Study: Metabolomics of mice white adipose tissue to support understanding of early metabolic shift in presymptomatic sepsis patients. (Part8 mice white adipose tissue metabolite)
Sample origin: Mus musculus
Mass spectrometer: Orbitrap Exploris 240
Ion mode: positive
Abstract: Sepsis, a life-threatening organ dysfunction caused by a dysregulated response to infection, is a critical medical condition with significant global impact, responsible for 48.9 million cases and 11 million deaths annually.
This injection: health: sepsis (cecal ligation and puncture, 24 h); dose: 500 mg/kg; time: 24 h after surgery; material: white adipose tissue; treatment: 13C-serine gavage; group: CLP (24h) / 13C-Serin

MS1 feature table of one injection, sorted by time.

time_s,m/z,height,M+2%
446,199.181,2.9e5,-
447,767.027,1.3e6,-
447,796.488,1.3e6,-
447,355.137,1.2e6,-
447,796.411,1.1e6,-
447,796.643,1.1e6,-
447,928.292,1.0e6,-
447,796.565,1.0e6,-
447,828.347,9.1e5,-
447,842.248,8.8e5,-
447,796.372,8.8e5,-
447,796.605,8.5e5,-
447,842.049,7.9e5,-
447,928.697,7.2e5,-
447,687.537,6.9e5,-
447,766.804,3.6e5,-
447,814.941,1.4e6,-
447,928.492,1.2e6,-
447,766.989,1.2e6,-
447,773.742,9.5e5,-
447,773.576,8.9e5,-
447,928.092,8.4e5,-
447,761.905,7.3e5,-
447,842.449,5.8e5,-
447,797.295,4.3e5,-
448,933.766,8.7e5,-
448,341.034,8.7e5,-
448,301.041,7.3e5,-
448,315.057,5.3e5,-
449,934.016,1.3e6,-
449,151.112,3.7e5,-
450,963.292,7.8e5,-
450,167.107,5.2e5,-
450,767.116,3.4e5,-
451,908.359,3.3e5,-
452,155.107,1.0e6,-
452,293.196,5.4e5,-
453,754.828,3.9e5,-
453,779.232,3.8e5,-
455,109.065,5.2e5,-
455,211.132,2.2e5,-
455,197.152,5.3e5,-
455,83.086,4.3e5,-
455,151.112,3.7e5,-
455,297.046,2.1e5,-
456,347.170,1.1e6,-
456,268.188,8.8e5,-
456,236.162,6.1e5,-
456,179.143,2.8e5,-
457,247.130,6.5e5,-
457,171.138,6.0e5,-
457,227.127,3.0e5,-
457,835.367,3.0e5,-
457,139.112,2.3e5,-
457,216.196,1.0e6,-
457,238.178,5.9e5,-
457,225.110,5.5e5,-
457,185.117,4.6e5,-
457,217.143,4.3e5,-
457,382.837,2.1e5,-
457,264.873,2.1e5,-
458,181.122,8.8e5,-
458,439.278,6.7e5,-
459,483.304,8.5e5,-
459,193.120,5.7e5,-
459,527.832,3.8e5,-
459,213.149,2.9e5,-
459,381.254,1.1e6,-
459,549.343,6.9e5,-
459,683.211,4.7e5,-
459,251.200,2.6e5,-
459,88.968,2.2e5,-
459,107.085,1.9e5,-
460,205.143,1.4e6,-
460,683.545,1.2e6,-
460,820.053,1.1e6,-
460,819.853,9.0e5,-
460,683.378,7.3e5,-
460,820.254,6.9e5,-
460,223.133,6.4e5,-
460,187.133,4.9e5,-
460,201.148,3.6e5,-
460,311.183,2.9e5,-
460,173.117,2.4e5,-
461,257.222,1.3e6,-
461,337.116,7.2e5,-
461,315.134,6.8e5,-
461,144.138,6.3e5,-
461,186.149,5.6e5,-
461,241.141,5.6e5,-
461,205.122,3.5e5,-
461,137.096,2.7e5,-
461,415.052,2.5e5,-
461,239.164,2.2e5,-
461,367.269,1.2e6,-
461,163.075,1.0e6,-
461,357.049,3.8e5,-
461,353.266,2.0e5,-
462,153.127,3.9e5,-
463,682.290,2.4e5,-
